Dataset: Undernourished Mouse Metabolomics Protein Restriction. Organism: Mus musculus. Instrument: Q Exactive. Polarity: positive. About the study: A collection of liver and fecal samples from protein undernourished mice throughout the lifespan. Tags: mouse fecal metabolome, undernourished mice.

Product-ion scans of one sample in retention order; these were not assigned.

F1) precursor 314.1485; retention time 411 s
strong (>30%): 268.105
medium (5-30%): 212.114 286.116 184.118

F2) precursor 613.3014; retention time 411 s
strong (>30%): 462.281 126.026 480.292 498.303 337.262
medium (5-30%): 209.139 319.250 516.313 227.150 213.171 159.122 93.073 81.072 157.106 185.138 227.186 107.089 199.154 208.070 105.073 119.089 171.122 95.088 145.106 121.105 135.121 133.105 241.202 225.171 55.056 169.106 67.056 183.122 131.090 211.154
weak (<5%): 91.057

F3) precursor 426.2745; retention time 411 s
strong (>30%): 285.251
medium (5-30%): 57.072 71.088 95.088 85.104 57.035 69.072 81.072 67.056
weak (<5%): 55.056 97.104 109.105 229.223 83.088 137.136

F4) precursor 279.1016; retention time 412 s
strong (>30%): 279.101 149.028 219.063
medium (5-30%): 201.053 204.050 124.091 92.052 108.048
weak (<5%): 156.016 173.057 67.056 81.072 117.073 91.057 105.073 77.041 121.031 155.940 171.042 173.941 92.060 92.924

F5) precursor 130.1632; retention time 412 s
strong (>30%): 130.163 88.115
medium (5-30%): 87.007 74.099 57.072
weak (<5%): 78.001 113.967 86.099 74.026 84.083

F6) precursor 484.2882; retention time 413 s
strong (>30%): 151.080 126.026
medium (5-30%): 191.113 123.084 359.269 95.088 175.117 81.072 69.072
weak (<5%): 346.214 205.128 334.215 466.274 177.096 484.287 189.133 67.056 93.073 135.085 341.259 109.104 123.121 55.056 108.015 97.104 161.101 107.089

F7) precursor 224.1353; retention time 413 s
strong (>30%): 224.135 93.073 165.060
medium (5-30%): 113.967 79.057 121.069 91.057 159.974 58.067 141.963 60.083 200.978 97.972 95.052 155.980 119.053 131.978
weak (<5%): 56.944 72.939 105.048 177.962 156.987 103.057 77.041 102.952 159.951 53.040 137.968 114.951 132.963 96.941 73.067

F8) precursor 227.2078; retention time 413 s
strong (>30%): 95.088 109.105 69.072 191.185 151.153 121.105 149.137 135.121 107.089 81.072 83.088
medium (5-30%): 123.121 67.056 85.067 55.056 57.072 119.979 227.207 163.970 93.073 117.983 118.971 99.084 209.161 111.120 97.104 71.088 125.100 79.057 161.974
weak (<5%): 116.955 127.116 100.970 125.136 114.960 209.196

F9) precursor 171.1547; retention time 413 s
strong (>30%): 171.154 72.047 89.074
medium (5-30%): 83.088 55.056 100.115

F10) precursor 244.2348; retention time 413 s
strong (>30%): 227.207 191.185 109.105 95.089 151.152 69.072 121.105
medium (5-30%): 149.137 135.121 83.088 123.121 107.089 81.072 127.116 209.196 55.056 85.067 99.084 93.073 67.056 149.872 211.907
weak (<5%): 51.894 51.897

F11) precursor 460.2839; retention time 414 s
strong (>30%): 119.089
medium (5-30%): 135.085 107.089 69.036 415.223
weak (<5%): 91.057 281.147 165.096 83.052 147.070

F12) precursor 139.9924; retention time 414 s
strong (>30%): 116.976
medium (5-30%): 57.937 58.067 83.063 70.067 98.964
weak (<5%): 111.972 73.997 55.031

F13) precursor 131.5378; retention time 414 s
strong (>30%): 86.099 88.007
medium (5-30%): 97.012 115.968 69.072 89.118
weak (<5%): 79.001 88.115 87.007 116.976

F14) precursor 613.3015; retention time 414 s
strong (>30%): 462.281 126.026 480.292 498.303 337.262
medium (5-30%): 319.251 209.139 516.316 199.154 227.150 159.122 208.070 133.105 157.106 107.089 145.105 213.170 95.088 105.073 119.089 81.072 147.121 183.122 67.056 109.105 227.186 241.202 211.154 93.073 171.123 55.056 131.090 143.090 185.138 121.105 201.170

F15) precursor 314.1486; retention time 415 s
strong (>30%): 268.105
medium (5-30%): 296.304 212.113 286.117 184.118
weak (<5%): 56.051

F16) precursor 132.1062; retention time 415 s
strong (>30%): 86.099 88.007 89.005
medium (5-30%): 97.013 98.010 115.968 79.001 69.072 117.963
weak (<5%): 116.975 79.999

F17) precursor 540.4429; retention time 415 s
strong (>30%): 165.096 149.101 441.350
medium (5-30%): 205.128 81.072 95.088 423.340 93.073 109.104 123.121 459.362 69.072 107.089 121.105 67.056 179.076 149.137 55.056 135.121 177.096 201.134 251.750 137.137 359.102 270.079 345.391
weak (<5%): 83.089 53.997 51.978

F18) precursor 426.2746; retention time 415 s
strong (>30%): 285.251
medium (5-30%): 57.072 71.088 95.088 85.104 81.072 62.062 69.072 57.035
weak (<5%): 109.105 67.056 55.056 408.263 254.255

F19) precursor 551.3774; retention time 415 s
strong (>30%): 180.107 259.188 136.116
medium (5-30%): 305.195 138.095 124.079 83.088
weak (<5%): 121.092 107.089 55.056 547.742 126.095 474.144 204.234

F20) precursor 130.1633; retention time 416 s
strong (>30%): 130.163 88.115
medium (5-30%): 87.007 74.099 78.001
weak (<5%): 113.967 57.072 74.026 86.099 84.083 96.012 86.009

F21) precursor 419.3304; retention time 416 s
strong (>30%): 71.088 149.028 85.104 57.072
medium (5-30%): 95.088 127.152 207.181 316.729 53.004 141.024
weak (<5%): 164.910 197.194 74.904 71.051

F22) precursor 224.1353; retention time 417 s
strong (>30%): 224.135 93.073 165.060
medium (5-30%): 121.069 113.967 79.057 58.067 91.057 159.974 141.963 200.978 60.083 119.053 155.980 97.972 56.944 131.978
weak (<5%): 72.939 177.962 95.052 105.048 114.952 103.058 156.987 77.041 137.968 132.963 53.041 73.067

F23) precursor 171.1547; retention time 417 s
strong (>30%): 171.154 72.047 89.074
medium (5-30%): 83.088 55.056 100.115
weak (<5%): 64.946

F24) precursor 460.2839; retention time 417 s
strong (>30%): 119.089
medium (5-30%): 135.085 107.089 415.224 69.036
weak (<5%): 91.057 281.147 83.052 129.059

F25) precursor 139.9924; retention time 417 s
strong (>30%): 116.976
medium (5-30%): 58.067 57.937 83.063
weak (<5%): 69.072 75.947 98.964 123.095 70.068 95.042

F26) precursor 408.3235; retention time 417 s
strong (>30%): 355.273 373.285 337.261
medium (5-30%): 408.323 107.089 95.089 213.170 81.072 119.089 147.121 319.251 159.121 121.105 93.073 157.106 133.105 123.084 161.137 105.073 145.106 67.056 109.105 211.155 135.121 199.155 111.084 171.121 79.057
weak (<5%): 131.090 227.187 187.153 261.195 97.068 60.995 70.950 70.935

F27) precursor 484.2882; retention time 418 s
strong (>30%): 151.080 126.026
medium (5-30%): 191.112 95.088 175.117 359.268 81.072 205.128 334.214 346.216 123.084
weak (<5%): 67.056 55.056 177.096 189.133 163.117 187.118 322.166 69.072 108.014 109.105 120.952 51.025

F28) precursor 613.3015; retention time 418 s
strong (>30%): 462.281 126.026 480.293 498.303 337.262
medium (5-30%): 319.251 209.139 227.150 208.070 107.089 516.315 157.106 199.154 119.089 105.073 81.072 95.088 213.170 145.106 133.105 225.170 159.121 185.138 227.187 131.089 55.056 183.123 93.073 211.155 79.057 109.105 121.105
weak (<5%): 161.137 147.121 143.090 171.122

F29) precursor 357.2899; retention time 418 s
strong (>30%): 357.289 95.088 81.072 105.073 107.089 135.121
medium (5-30%): 121.105 119.089 149.137 109.105 133.105 93.073 147.121 161.137 67.056 79.057 215.186 221.160 145.106 261.192 55.056 83.088 339.279 247.177 69.072 91.057 163.153 321.266 159.120 175.153 275.211 195.144 189.170 218.956 224.217 159.209

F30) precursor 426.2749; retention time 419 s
strong (>30%): 285.251
medium (5-30%): 62.062 57.072 71.088 254.256 365.219 95.088 81.072 69.072 408.263 85.104 57.035 83.088
weak (<5%): 155.015 97.104 149.100 109.105 67.056 216.069 294.225

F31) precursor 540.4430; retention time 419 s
strong (>30%): 165.096 441.349 149.101
medium (5-30%): 81.072 205.128 95.088 423.340 93.073 107.089 69.072 123.121 109.105 79.057 119.089 137.101 55.056 67.056 91.057 149.137 121.105 105.073 459.360 159.122 202.139 179.076 57.072 146.973 205.782 73.989 153.133

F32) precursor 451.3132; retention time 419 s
strong (>30%): 179.054 81.072 76.024 162.027 95.088 116.020 69.072
medium (5-30%): 93.073 109.104 107.089 121.105 67.056 144.016 79.057 149.137 123.121 58.997 135.121 55.056 137.064 119.089 177.096 105.073 161.137 88.024 147.122 91.057 133.105 86.992 189.169
weak (<5%): 57.072 137.137 165.096 97.104 83.088 135.084

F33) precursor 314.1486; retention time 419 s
strong (>30%): 268.105
medium (5-30%): 296.304 212.113 286.116 184.118
weak (<5%): 67.056 56.051 69.072 81.072 55.056 79.057

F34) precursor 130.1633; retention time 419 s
strong (>30%): 130.163 88.115
medium (5-30%): 87.007 74.099 57.072
weak (<5%): 78.001 113.967 74.026 86.099 84.083 96.012

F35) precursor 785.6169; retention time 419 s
strong (>30%): 357.289
medium (5-30%): 81.072 95.089 107.089 339.279 135.121 121.105 109.105 93.073 119.089 133.105 147.122 215.186 161.138 149.137 105.073 175.154 67.056 195.144
weak (<5%): 247.177 201.170 375.300 189.170 163.154 221.160 229.202 83.088 145.106 243.218 159.122 261.193 79.057 275.208 321.267 203.186 173.138

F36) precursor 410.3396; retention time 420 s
strong (>30%): 357.289
medium (5-30%): 81.072 107.089 95.088 149.137 121.105 215.186 147.121 109.105 135.121 339.277 133.105 93.073 189.169 264.122 67.056 131.113

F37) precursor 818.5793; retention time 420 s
strong (>30%): 285.251 426.274 408.263
medium (5-30%): 62.062 254.255 71.088 57.072 95.089 445.547 561.777 802.553 81.072 365.218 381.172 98.073 70.948

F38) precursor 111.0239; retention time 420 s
strong (>30%): 88.007 97.013
medium (5-30%): 70.067 79.001 93.048
weak (<5%): 83.063 85.914

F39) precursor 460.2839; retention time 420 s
strong (>30%): 119.089
medium (5-30%): 135.085 107.089 415.224 69.036
weak (<5%): 281.147 91.057 129.058 133.069

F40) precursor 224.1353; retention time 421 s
strong (>30%): 224.135 93.073 165.060
medium (5-30%): 113.967 121.069 79.057 91.057 58.067 159.974 141.963 60.083 97.972 119.053 155.979 72.939 200.978
weak (<5%): 131.978 95.052 56.944 105.048 114.952 156.988 177.962 118.946 77.041 103.057 197.230 137.968 73.067
